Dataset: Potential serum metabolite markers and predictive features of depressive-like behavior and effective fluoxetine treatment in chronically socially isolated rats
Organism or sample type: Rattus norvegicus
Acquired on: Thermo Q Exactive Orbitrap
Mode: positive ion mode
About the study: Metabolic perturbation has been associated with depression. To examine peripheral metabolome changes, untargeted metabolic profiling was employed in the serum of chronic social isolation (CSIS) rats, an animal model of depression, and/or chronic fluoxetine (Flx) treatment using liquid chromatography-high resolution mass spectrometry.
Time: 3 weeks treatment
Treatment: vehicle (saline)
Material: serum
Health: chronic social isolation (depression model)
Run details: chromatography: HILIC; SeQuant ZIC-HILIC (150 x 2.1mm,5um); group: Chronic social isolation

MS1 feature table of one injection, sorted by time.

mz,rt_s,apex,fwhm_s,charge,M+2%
350.120,351,1.0e5,17,-,-
85.027,351,8.3e4,13,-,-
208.097,351,6.5e4,23,-,-
162.091,351,4.3e4,17,-,-
108.068,354,3.8e5,161,-,-
422.325,354,2.2e5,16,1,-
300.289,354,1.6e5,13,-,-
344.315,354,1.1e5,13,-,-
384.310,354,4.1e4,20,-,-
807.428,354,3.5e4,13,-,-
97.076,354,3.0e4,36,-,-
129.104,354,3.0e4,20,-,-
175.131,354,2.2e4,23,-,-
147.091,358,1.5e6,13,1,-
84.057,358,8.5e5,20,-,-
181.079,358,6.6e5,13,-,-
531.309,358,5.3e5,13,1,-
63.274,358,4.1e5,16,-,-
120.081,358,4.1e5,33,1,-
514.282,358,4.0e5,13,-,-
102.128,358,2.4e5,49,-,-
118.065,358,2.3e5,30,-,-
132.068,358,2.1e5,10,-,-
122.096,358,2.0e5,46,-,-
164.053,358,1.8e5,13,-,-
171.091,358,1.5e5,13,-,-
165.047,358,1.1e5,20,-,-
130.065,358,9.8e4,16,-,-
455.267,358,9.4e4,13,-,-
496.271,358,4.2e4,13,-,-
132.066,358,3.9e4,26,-,-
107.060,358,3.8e4,92,-,-
196.133,358,3.3e4,36,-,-
190.050,361,7.8e5,16,1,-
271.092,361,5.5e5,16,-,-
386.326,361,5.3e5,16,1,-
396.310,361,4.9e5,16,1,-
394.294,361,1.8e5,20,-,-
235.089,361,1.5e5,23,-,-
185.070,361,9.0e4,16,-,-
146.117,361,6.8e4,26,-,-
223.988,361,4.1e4,118,-,-
105.069,361,3.7e4,16,-,-
370.294,364,1.6e6,16,1,-
102.066,364,1.1e6,16,-,-
219.174,364,9.0e5,13,-,-
492.185,364,5.6e5,13,-,-
316.284,364,4.1e5,13,-,-
184.060,364,2.0e5,20,-,-
118.122,364,1.7e5,23,-,-
427.116,364,7.6e4,16,-,-
154.122,364,7.2e4,16,-,-
132.102,368,1.4e6,46,-,-
368.279,368,7.8e5,13,1,-
301.171,368,7.2e5,23,1,-
276.143,368,5.6e5,23,1,-
74.096,368,5.4e5,16,-,-
130.050,368,4.2e5,23,-,-
174.112,368,3.8e5,23,-,-
272.258,368,3.1e5,13,-,-
128.107,368,2.8e5,26,-,-
167.118,368,1.7e5,16,-,-
258.133,368,1.2e5,26,-,-
472.184,368,1.1e5,13,-,-
230.138,368,9.7e4,20,-,-
156.065,368,9.4e4,13,-,-
202.070,368,7.0e4,13,-,-
73.537,368,5.6e4,26,-,-
228.159,368,4.4e4,36,-,-
60.081,368,3.9e4,39,-,-
198.112,368,3.2e4,23,-,-
86.023,368,3.0e4,26,-,-
60.056,368,2.2e4,29,-,-
113.107,371,4.8e5,20,-,-
358.294,371,4.0e5,13,-,-
303.070,371,3.4e5,39,1,-
316.136,371,3.3e5,23,1,-
458.168,371,3.1e5,16,1,28
290.268,371,2.5e5,20,-,-
127.039,371,2.1e5,39,-,-
466.174,371,1.8e5,13,-,-
202.143,371,1.5e5,13,-,-
325.052,371,1.3e5,23,-,-
294.171,371,9.2e4,16,-,-
124.075,371,7.0e4,20,-,-
742.536,371,7.0e4,29,-,-
238.074,371,5.8e4,30,-,-
248.149,371,5.0e4,33,-,-
334.294,371,4.9e4,13,-,-
176.037,371,4.2e4,20,-,-
67.029,371,4.1e4,102,-,-
174.076,371,3.8e4,30,-,-
131.162,371,3.6e4,135,-,-
226.011,371,3.3e4,59,-,-
300.168,371,2.8e4,13,-,-
342.263,374,4.7e5,16,-,-
83.041,374,8.2e4,23,-,-
213.983,374,6.4e4,46,-,-
242.211,374,6.1e4,13,-,-
168.102,374,6.1e4,20,-,-
